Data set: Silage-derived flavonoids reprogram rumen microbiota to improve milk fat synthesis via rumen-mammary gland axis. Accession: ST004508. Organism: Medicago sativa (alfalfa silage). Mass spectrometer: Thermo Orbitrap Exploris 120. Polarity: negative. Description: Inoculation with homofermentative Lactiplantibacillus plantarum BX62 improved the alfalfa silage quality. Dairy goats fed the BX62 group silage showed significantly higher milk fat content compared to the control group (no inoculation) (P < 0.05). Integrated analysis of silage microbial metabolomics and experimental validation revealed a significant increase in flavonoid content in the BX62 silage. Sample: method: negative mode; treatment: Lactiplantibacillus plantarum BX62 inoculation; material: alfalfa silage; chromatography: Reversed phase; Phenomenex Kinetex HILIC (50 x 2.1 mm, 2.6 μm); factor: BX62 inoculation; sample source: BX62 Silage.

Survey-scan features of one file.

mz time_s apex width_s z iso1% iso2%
491.1752 199 3.3e6 3 - - -
250.1074 199 3.0e6 3 - - -
346.0741 199 1.3e6 3 - - -
647.1597 199 1.2e6 3 - - -
138.0190 199 1.2e6 2 - - -
597.7836 199 1.2e6 9 - - -
397.1126 199 1.1e6 3 - - -
354.1922 199 1.1e6 3 - - -
632.3041 199 1.0e6 4 - - -
990.3963 199 5.7e6 3 1 63 28
403.1604 199 1.8e6 4 - - -
959.2067 199 1.6e6 5 1 45 -
251.0913 199 1.6e6 4 - - -
299.0186 199 1.2e6 4 - - -
587.3414 199 1.0e6 3 - - -
323.1848 199 1.0e6 4 - - -
625.2950 199 5.8e6 3 2 67 -
255.1129 199 4.8e6 3 - - -
433.1852 199 4.5e6 3 1 24 -
662.3134 199 3.5e6 4 2 70 -
367.1017 199 2.8e6 4 - - -
486.2271 199 2.7e6 4 - - -
376.0782 199 2.0e6 3 - - -
179.0706 199 1.4e6 4 - - -
494.6943 199 1.3e6 3 2 64 -
297.1119 199 1.2e6 3 - - -
85.6913 199 1.1e6 3 - - -
655.3052 200 7.7e6 4 2 77 -
635.1961 200 1.5e6 3 - - -
498.1435 200 1.1e6 3 - - -
141.0160 200 1.1e6 13 - - -
524.2532 200 9.8e5 3 - - -
229.1071 200 6.0e6 4 1 12 -
225.0429 200 4.5e6 11 - - -
113.0603 200 2.7e6 3 - - -
225.1485 200 2.0e6 3 - - -
328.1176 200 1.8e6 3 - - -
574.2593 200 1.6e6 2 2 58 -
687.1905 200 1.3e6 3 - - -
747.2118 200 1.3e6 3 - - -
406.0705 200 1.1e6 5 - - -
283.1175 201 2.5e6 4 - - -
628.2637 201 2.5e6 3 1 47 -
645.2542 201 2.2e6 3 1 42 -
377.0861 201 2.1e6 3 - - -
381.1850 201 1.6e6 9 - - -
573.2717 201 1.5e6 5 2 58 -
179.1069 201 1.1e6 2 - - -
567.2707 201 7.7e6 3 2 45 -
566.2636 201 7.2e6 3 2 56 -
507.1278 201 5.7e6 3 1 30 -
465.1961 201 3.3e6 3 1 21 -
577.1543 201 1.9e6 3 - - -
207.0653 201 1.6e6 3 - - -
535.1799 201 1.6e6 2 - - -
387.1431 201 1.3e6 2 - - -
623.2700 201 1.2e6 4 - - -
525.1122 201 1.0e6 4 2 56 -
327.1439 201 1.0e6 5 - - -
563.1020 201 1.0e6 2 - - -
287.1851 201 3.6e6 6 - - -
357.1904 201 2.2e6 18 - - -
687.2475 201 2.2e6 4 1 53 -
448.2108 201 2.1e6 3 - - -
639.3273 201 1.7e6 2 2 49 -
687.4298 201 1.6e6 5 - - -
420.1678 201 1.5e6 7 - - -
637.1756 201 1.5e6 3 - - -
220.0968 201 1.4e6 2 - - -
147.0444 201 1.2e6 3 - - -
477.1179 201 1.1e6 3 - - -
749.3217 201 9.9e5 3 - - -
379.1875 202 4.9e6 9 - - -
425.1105 202 2.3e6 8 - - -
263.0299 202 1.9e6 3 - - -
309.1330 202 1.7e6 4 - - -
181.0134 202 1.6e6 4 - - -
317.1128 202 1.6e6 3 - - -
494.2417 202 1.6e6 4 2 55 -
333.1907 202 1.1e6 4 - - -
770.7145 202 1.1e6 2 - - -
406.2065 202 5.2e6 6 1 22 -
493.2348 202 2.8e6 4 - - -
675.2833 202 2.6e6 4 2 77 -
638.3206 202 2.0e6 2 - - -
219.1381 202 1.9e6 3 - - -
153.0914 202 1.6e6 3 - - -
443.1357 202 1.5e6 7 - - -
936.8414 202 1.2e6 4 - - -
728.3313 202 1.2e6 3 - - -
1026.5286 202 1.1e6 2 2 108 -
850.8888 202 6.9e6 3 2 104 -
634.2305 202 4.5e6 3 1 38 36
736.0165 202 2.1e6 2 - - -
342.1994 202 2.1e6 9 - - -
325.1282 202 1.6e6 4 - - -
950.3373 202 1.5e6 3 2 68 -
1023.3490 202 1.1e6 2 2 97 -
712.7101 202 1.0e6 2 - - -
298.6231 203 5.3e6 3 2 44 -
596.2738 203 4.4e6 3 2 66 -
533.0922 203 4.4e6 4 1 26 -
445.1851 203 4.3e6 4 1 26 -
581.2682 203 3.8e6 3 2 64 -
320.0995 203 3.5e6 4 2 45 -
723.3670 203 2.5e6 3 2 79 -
313.2008 203 2.5e6 3 - - -
287.0548 203 2.3e6 3 - - -
1088.5196 203 1.9e6 3 2 86 -
810.3580 203 1.5e6 2 2 61 -
735.3487 203 1.4e6 2 - - -
544.2504 203 1.4e6 4 2 61 -
553.1173 203 1.3e6 3 - - -
375.1655 203 1.1e6 6 - - -
283.0600 203 7.7e6 4 1 17 -
464.0943 203 6.5e6 5 2 40 -
509.2481 203 5.7e6 3 2 52 -
569.2467 203 5.4e6 3 2 58 -
255.0652 203 5.0e6 3 - - -
767.1437 203 4.5e6 5 1 38 -
857.1749 203 3.5e6 4 1 44 -
231.1228 203 3.0e6 3 - - -
256.1179 203 2.9e6 4 - - -
171.0655 203 2.3e6 5 - - -
935.3342 203 2.2e6 3 2 116 -
343.1385 203 2.1e6 4 - - -
391.0655 203 2.1e6 5 2 55 -
274.1729 203 2.1e6 7 - - -
1015.4887 203 2.1e6 2 2 90 -
489.1018 203 1.8e6 4 - - -
965.3442 203 1.7e6 3 2 99 -
927.4574 203 1.4e6 2 - - -
1090.0279 203 1.3e6 2 - - -
384.5723 203 1.0e6 3 - - -
554.1164 203 1.0e6 1 - - -
531.2065 203 8.1e6 4 1 32 -
331.1749 203 8.1e6 3 1 18 -
1030.4949 203 7.2e6 2 2 120 -
1111.5394 203 2.7e6 3 2 131 -
777.8607 203 2.6e6 2 2 109 -
385.1279 203 1.7e6 3 - - -
942.4669 203 1.3e6 3 1 65 -
1106.5420 203 1.3e6 4 - - -
617.2991 203 1.3e6 1 2 73 -
342.1331 203 1.3e6 2 - - -
1081.5306 203 1.2e6 2 1 85 -
545.2565 203 1.0e6 2 - - -
679.2925 203 9.8e5 2 - - -
171.1019 204 5.8e6 3 - - -
353.1013 204 3.5e6 3 1 21 -
647.3082 204 2.9e6 3 2 68 -
458.1413 204 2.2e6 7 2 44 -
496.2184 204 1.9e6 3 - - -
675.3017 204 1.8e6 2 2 65 -
862.3054 204 1.8e6 2 2 88 -
324.1439 204 1.4e6 6 - - -
497.2185 204 1.1e6 2 - - -
943.3503 204 1.0e6 5 1 80 -
1038.5099 204 3.7e6 2 2 110 -
957.9677 204 3.5e6 2 2 154 -
1096.5341 204 3.3e6 2 2 106 -
423.1673 204 2.2e6 4 - - -
286.1646 204 1.8e6 3 - - -
585.2163 204 1.6e6 3 - - -
405.1752 204 1.5e6 6 - - -
605.2583 204 1.4e6 2 - - -
287.0913 204 1.4e6 3 - - -
343.1876 204 1.3e6 4 - - -
721.2100 204 1.3e6 5 - - -
653.3100 204 1.3e6 4 2 77 -
523.2455 204 1.2e6 2 - - -
892.8180 204 1.1e6 1 - - -
199.0967 204 6.0e6 4 - - -
331.0922 204 5.3e6 4 1 22 -
1023.5051 204 5.1e6 3 2 116 -
577.2626 204 2.1e6 3 2 64 -
403.1018 204 2.1e6 3 - - -
604.2892 204 2.0e6 4 2 72 -
928.3444 204 2.0e6 2 2 81 -
594.1445 204 1.7e6 4 - - -
375.0707 204 1.6e6 4 - - -
576.2853 204 1.6e6 3 - - -
1120.0574 204 1.4e6 2 2 131 -
399.1299 204 1.3e6 9 - - -
562.7593 204 1.3e6 3 - - -
1059.5351 204 1.2e6 2 - - -
580.2797 204 1.1e6 3 - - -
495.1130 204 1.0e6 3 - - -
1105.0508 205 3.9e6 2 - - -
386.1597 205 3.8e6 3 - - -
693.3392 205 3.4e6 2 2 86 -
1119.5555 205 3.3e6 3 1 55 -
685.3235 205 2.5e6 2 2 80 -
659.2697 205 2.3e6 5 1 50 -
597.1802 205 2.1e6 4 1 35 -
605.1394 205 1.7e6 3 - - -
648.2848 205 1.6e6 2 2 93 -
395.0062 205 1.5e6 3 - - -
1008.4997 205 1.5e6 2 2 82 -
958.3543 205 1.5e6 4 2 94 -
